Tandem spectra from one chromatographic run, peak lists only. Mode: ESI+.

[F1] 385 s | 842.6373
184.074: 11
784.589: 100
842.640: 23

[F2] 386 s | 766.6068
184.073: 37
339.289: 9
480.341: 1
526.330: 2
625.519: 100
764.122: 2

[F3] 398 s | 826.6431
184.073: 17
185.075: 1
646.633: 2
725.527: 2
766.614: 2
768.588: 100
808.662: 2
808.685: 1
826.644: 69

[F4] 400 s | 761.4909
86.097: 5
124.999: 10
166.061: 2
184.072: 100
184.856: 5
184.960: 7
185.074: 40
496.340: 4
497.342: 5
505.347: 2
578.520: 3
759.161: 23

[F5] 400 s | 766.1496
184.072: 45
186.076: 3
526.330: 2
577.518: 2
581.536: 4
625.516: 100
707.517: 5
761.588: 3

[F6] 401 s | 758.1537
125.000: 3
184.073: 100
185.075: 9
740.619: 3
756.206: 1

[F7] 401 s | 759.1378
125.000: 2
184.072: 100
185.076: 17
186.079: 3
740.612: 2
741.625: 3

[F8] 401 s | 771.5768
184.073: 100
185.076: 15
599.499: 4
723.493: 7
760.585: 52
761.588: 5
769.157: 4

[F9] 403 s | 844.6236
184.073: 15
760.578: 2
761.588: 12
786.598: 31
834.588: 1
834.611: 1
835.607: 3
836.602: 2
836.634: 1
837.621: 1
844.623: 100

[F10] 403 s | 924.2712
147.065: 1
184.071: 1
223.064: 1
266.998: 2
281.052: 5
295.106: 1
297.082: 2
341.017: 8
355.069: 22
371.102: 20
415.045: 1
429.090: 18
445.121: 13
503.109: 4
519.140: 3
651.131: 1
651.156: 1
836.580: 1
837.609: 1
873.220: 1
889.235: 14
924.270: 100

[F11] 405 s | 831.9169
86.097: 2
146.983: 4
184.073: 45
185.077: 7
186.078: 3
341.304: 3
489.227: 3
627.541: 8
648.574: 13
649.518: 90
748.587: 5
761.565: 2
772.505: 6
772.558: 13
773.512: 100
773.595: 5
786.611: 6
808.585: 2
810.603: 64
811.607: 72
812.613: 17
828.956: 3
829.939: 5

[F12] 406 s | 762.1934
124.999: 3
184.073: 100
185.075: 27
186.077: 8
378.275: 2
385.274: 5
762.203: 3

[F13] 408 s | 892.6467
184.068: 21
266.065: 5
526.302: 5
526.315: 2
526.343: 9
608.330: 5
627.544: 4
751.517: 6
809.582: 8
810.578: 20
810.616: 2
810.641: 2
832.507: 6
832.551: 6
834.581: 66
834.614: 100
892.638: 77

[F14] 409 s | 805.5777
184.073: 5
185.069: 1
185.084: 1
443.255: 3
487.265: 1
502.313: 2
502.329: 6
502.345: 3
504.312: 1
506.355: 8
521.296: 1
577.510: 2
603.528: 6
603.548: 1
622.541: 1
663.426: 1
664.268: 1
664.517: 1
665.460: 2
665.485: 1
718.552: 5
746.535: 1
787.612: 2
805.577: 100

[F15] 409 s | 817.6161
184.074: 18
185.076: 5
502.327: 27
504.299: 9
506.330: 4
506.364: 43
524.370: 7
526.335: 44
527.328: 6
533.286: 6
603.526: 9
603.550: 5
606.503: 6
627.525: 5
632.553: 18
634.531: 13
655.640: 8
668.303: 15
675.437: 25
758.526: 8
759.581: 3
808.051: 5
810.601: 100

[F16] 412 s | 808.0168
125.000: 1
146.980: 5
184.073: 39
185.074: 3
186.083: 1
465.239: 2
603.536: 16
625.513: 70
652.540: 2
749.507: 100
786.601: 37
787.605: 46
788.611: 17
789.610: 1
806.007: 3

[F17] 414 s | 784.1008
184.073: 100
185.076: 5

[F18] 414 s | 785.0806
86.097: 1
125.000: 2
184.073: 100
185.075: 9
186.077: 2
760.587: 2
761.579: 1
782.558: 2
783.069: 1
783.155: 1
783.555: 1

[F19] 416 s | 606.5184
69.072: 1
119.085: 2
133.098: 2
135.118: 2
145.103: 3
147.115: 2
163.153: 1
171.114: 2
173.131: 1
189.163: 2
203.174: 4
211.203: 2
215.181: 1
229.225: 2
233.192: 3
241.194: 3
245.228: 1
259.212: 2
269.227: 5
285.241: 56
287.236: 6
307.217: 2
307.235: 5
309.243: 4
311.260: 8
313.265: 1
313.280: 7
333.246: 2
335.263: 2
337.274: 17
339.289: 38
361.276: 13
571.475: 37
589.479: 25
589.501: 9
606.512: 100

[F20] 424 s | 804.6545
184.074: 13
385.267: 1
621.479: 1
663.577: 1
745.477: 2
746.605: 100
774.609: 1
804.656: 31

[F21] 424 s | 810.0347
124.999: 2
184.073: 100
185.077: 1
626.529: 3
750.516: 3
807.601: 1
808.019: 1

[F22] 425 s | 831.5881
184.074: 16
185.082: 3
186.073: 1
345.209: 2
467.366: 5
506.360: 8
506.378: 2
528.342: 8
534.521: 1
534.543: 2
535.527: 5
535.555: 1
553.541: 10
574.326: 1
629.552: 2
648.501: 3
648.535: 1
648.571: 3
648.598: 2
651.655: 2
689.473: 1
689.929: 2
744.541: 1
744.593: 2
746.615: 1
760.641: 2
772.558: 6
772.581: 2
773.621: 18
773.653: 4
786.599: 1
813.701: 1
831.595: 100

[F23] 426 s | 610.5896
59.062: 16
264.272: 2
311.257: 2
312.264: 3
313.265: 3
337.273: 1
338.277: 3
339.279: 2
516.500: 1
534.521: 3
552.531: 1
575.493: 10
593.497: 2
593.529: 1
608.649: 1
610.588: 100

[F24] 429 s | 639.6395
88.112: 39
224.051: 2
283.255: 17
283.273: 17
284.267: 37
311.296: 20
312.303: 33
510.176: 12
534.518: 19
534.533: 13
552.522: 19
552.535: 5
566.245: 3
621.321: 10
622.326: 100
622.359: 17

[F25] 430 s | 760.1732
86.098: 1
124.999: 4
184.073: 100
185.075: 15
741.624: 2
742.625: 5
758.209: 2

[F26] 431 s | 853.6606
184.073: 14
185.079: 3
574.521: 2
574.541: 3
575.526: 12
629.559: 3
785.561: 4
794.584: 3
794.634: 7
795.614: 100
795.656: 2
796.625: 3
853.661: 86

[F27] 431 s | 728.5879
247.247: 1
265.250: 2
292.297: 3
305.288: 3
308.298: 2
337.274: 10
339.289: 100
390.276: 56
392.289: 5
446.309: 1
462.299: 7
587.537: 39
710.545: 5

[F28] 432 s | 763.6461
86.097: 2
124.999: 5
184.072: 100
185.075: 37
511.356: 2
761.168: 10

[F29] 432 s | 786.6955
86.098: 2
124.999: 5
184.072: 100
185.075: 31
768.644: 12
784.142: 7

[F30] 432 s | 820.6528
184.073: 38
679.569: 2
761.536: 2
762.601: 100
818.011: 1

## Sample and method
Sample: method: reversed-phase LC-MS QTOF positive mode; run type: pooled QC
Study: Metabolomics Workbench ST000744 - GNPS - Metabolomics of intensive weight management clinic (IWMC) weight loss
